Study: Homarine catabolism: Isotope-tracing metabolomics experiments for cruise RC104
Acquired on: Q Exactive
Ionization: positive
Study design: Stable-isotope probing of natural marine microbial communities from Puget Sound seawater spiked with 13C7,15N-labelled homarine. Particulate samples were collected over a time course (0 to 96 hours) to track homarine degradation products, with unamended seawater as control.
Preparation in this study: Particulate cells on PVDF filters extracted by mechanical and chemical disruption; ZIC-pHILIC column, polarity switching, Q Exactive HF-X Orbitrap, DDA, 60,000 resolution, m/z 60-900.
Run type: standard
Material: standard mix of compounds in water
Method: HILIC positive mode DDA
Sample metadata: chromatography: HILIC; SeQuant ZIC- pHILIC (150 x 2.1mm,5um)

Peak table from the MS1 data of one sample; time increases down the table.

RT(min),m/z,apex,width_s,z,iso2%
3.30,256.0589,6.8e3,9,-,-
3.32,140.5111,2.2e4,16,-,-
3.32,140.0510,2.1e4,16,-,-
3.32,428.2753,1.9e4,83,-,-
3.32,215.0884,1.5e4,7,-,-
3.32,195.1228,1.1e4,38,-,-
3.32,140.0213,1.0e4,11,-,-
3.32,156.1383,9.1e3,23,-,-
3.34,179.0353,1.5e4,12,-,-
3.34,108.0685,1.2e4,27,-,-
3.34,149.1160,9.0e3,17,-,-
3.34,171.1378,7.6e3,41,-,-
3.34,400.2439,7.4e3,33,-,-
3.34,208.1179,7.3e3,13,-,-
3.36,175.0601,1.2e4,28,-,-
3.36,115.0950,7.2e3,9,-,-
3.36,89.0715,6.9e3,5,-,-
3.38,139.6541,3.5e4,21,-,-
3.38,140.5116,3.3e4,7,-,-
3.38,212.0328,7.5e3,14,-,-
3.38,162.9072,7.4e3,7,-,-
3.41,148.9934,2.8e4,25,-,-
3.41,318.1658,2.1e4,54,-,-
3.41,269.9871,1.4e4,33,-,-
3.41,124.0952,1.1e4,114,-,-
3.41,107.0495,9.7e3,24,-,-
3.41,147.9837,9.1e3,26,-,-
3.41,79.0423,8.2e3,46,-,-
3.41,304.2481,7.7e3,9,-,-
3.41,109.0845,6.6e3,12,-,-
3.43,166.2364,1.9e4,16,-,-
3.43,176.1434,1.4e4,142,-,-
3.43,163.0979,1.3e4,27,-,-
3.43,132.0557,1.1e4,33,-,-
3.43,168.0687,8.6e3,11,-,-
3.43,270.0990,7.5e3,13,-,-
3.45,318.0171,2.5e4,33,-,-
3.45,252.0717,2.2e4,10,-,-
3.45,150.0774,1.3e4,31,-,-
3.45,215.0883,1.3e4,16,-,-
